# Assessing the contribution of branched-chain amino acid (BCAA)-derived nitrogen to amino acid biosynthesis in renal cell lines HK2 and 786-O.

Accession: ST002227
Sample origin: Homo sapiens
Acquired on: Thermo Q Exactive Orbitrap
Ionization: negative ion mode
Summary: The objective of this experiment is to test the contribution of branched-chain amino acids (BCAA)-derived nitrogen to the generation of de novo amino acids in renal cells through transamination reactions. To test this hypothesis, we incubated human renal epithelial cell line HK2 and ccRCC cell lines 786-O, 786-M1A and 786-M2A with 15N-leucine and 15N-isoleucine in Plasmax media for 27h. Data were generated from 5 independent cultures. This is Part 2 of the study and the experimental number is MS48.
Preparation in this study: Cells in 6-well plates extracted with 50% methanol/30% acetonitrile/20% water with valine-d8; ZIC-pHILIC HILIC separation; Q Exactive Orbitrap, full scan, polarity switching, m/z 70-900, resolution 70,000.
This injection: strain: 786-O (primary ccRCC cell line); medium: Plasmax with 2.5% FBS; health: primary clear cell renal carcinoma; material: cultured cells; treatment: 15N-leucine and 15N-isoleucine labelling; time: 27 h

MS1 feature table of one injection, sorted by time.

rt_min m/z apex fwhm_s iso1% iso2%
5.46 160.849 8.9e4 27 - -
5.46 158.851 6.9e4 27 - -
5.46 128.010 4.9e4 27 - -
5.48 400.867 9.6e4 35 - -
5.48 243.061 9.1e4 19 - -
5.50 249.781 1.7e5 19 - -
5.50 94.993 6.2e4 18 - -
5.52 256.783 9.3e4 22 - -
5.52 219.164 9.3e4 72 - -
5.52 219.166 8.4e4 15 - -
5.52 226.760 6.8e4 21 - -
5.55 167.851 7.6e5 10 - -
5.55 142.917 5.0e5 5 - -
5.55 222.764 3.8e5 22 - -
5.55 258.781 1.9e5 17 - -
5.55 302.006 1.5e5 21 - -
5.55 260.779 1.2e5 15 - -
5.55 247.783 9.1e4 21 - -
5.55 331.860 5.4e4 28 - -
5.57 171.847 3.3e5 22 - -
5.57 98.024 1.8e5 8 - -
5.57 268.739 5.3e4 32 - -
5.57 408.838 4.8e4 23 - -
5.59 300.008 1.6e5 23 - -
5.59 258.981 8.7e4 15 - -
5.59 266.740 7.3e4 29 - -
5.59 377.982 5.6e4 28 - -
5.61 80.917 8.5e5 12 - -
5.61 252.883 7.7e5 28 - -
5.61 332.858 3.4e5 37 15 10
5.61 260.979 7.4e4 17 - -
5.61 256.878 5.9e4 31 - -
5.61 314.848 4.8e4 27 - -
5.63 254.881 8.1e5 34 - -
5.63 78.919 7.0e5 13 - -
5.63 142.917 5.2e5 6 - -
5.63 253.883 8.3e4 24 - -
5.63 255.881 7.6e4 28 - -
5.63 269.745 6.6e4 18 - -
5.63 184.822 6.4e4 18 - -
5.65 140.919 5.3e5 23 - -
5.65 212.834 3.5e5 14 - -
5.65 330.860 3.4e5 36 - -
5.65 163.896 3.3e5 24 - -
5.65 165.894 3.1e5 26 - -
5.65 216.830 1.5e5 15 - -
5.65 290.036 1.1e5 17 - -
5.65 164.114 8.4e4 17 - -
5.65 267.747 7.8e4 19 - -
5.65 200.053 6.2e4 17 - -
5.65 255.132 5.9e4 13 - -
5.65 220.007 5.1e4 27 - -
5.65 94.993 5.1e4 10 - -
5.65 330.170 4.7e4 131 - -
5.67 96.969 2.9e5 185 - -
5.67 152.035 2.0e5 23 9 -
5.67 132.867 1.7e5 5 - -
5.67 182.824 1.4e5 18 - -
5.67 208.104 6.9e4 15 - -
5.70 76.970 2.2e5 16 - -
5.70 298.086 1.4e5 17 - -
5.70 263.182 1.2e5 15 - -
5.70 312.010 6.2e4 36 - -
5.72 180.826 6.1e4 20 - -
5.74 117.068 3.2e5 32 - -
5.74 223.797 2.6e5 13 - -
5.74 225.795 1.5e5 13 - -
5.74 271.232 8.9e4 14 - -
5.76 138.019 5.9e5 9 - -
5.76 125.125 3.6e5 10 - -
5.76 176.817 3.2e5 18 - -
5.76 127.897 2.5e5 17 - -
5.76 180.812 2.0e5 19 - -
5.76 221.800 1.7e5 14 - -
5.76 92.021 8.8e4 238 - -
5.76 284.267 5.6e4 189 - -
5.76 182.810 4.7e4 15 - -
5.78 178.815 4.5e5 19 - -
5.80 138.019 6.4e5 9 - -
5.80 184.077 7.3e4 11 - -
5.80 176.027 4.7e4 10 - -
5.82 167.836 7.1e5 5 - -
5.82 92.928 2.8e5 5 - -
5.82 182.080 2.2e5 13 - -
5.82 138.875 1.4e5 18 - -
5.82 214.782 5.7e4 15 - -
5.82 216.780 5.0e4 13 - -
5.84 121.029 7.3e5 15 - -
5.84 213.783 1.6e5 11 - -
5.84 215.781 1.2e5 14 - -
5.84 174.029 1.2e5 13 - -
5.84 286.890 6.1e4 10 - -
5.84 140.872 5.5e4 16 - -
5.86 94.925 3.5e5 6 - -
5.86 119.947 1.9e5 18 - -
5.86 136.877 1.4e5 15 - -
5.86 180.925 9.9e4 13 - -
5.86 246.897 9.6e4 11 - -
5.86 199.804 6.2e4 20 - -
5.89 123.115 2.1e5 24 - -
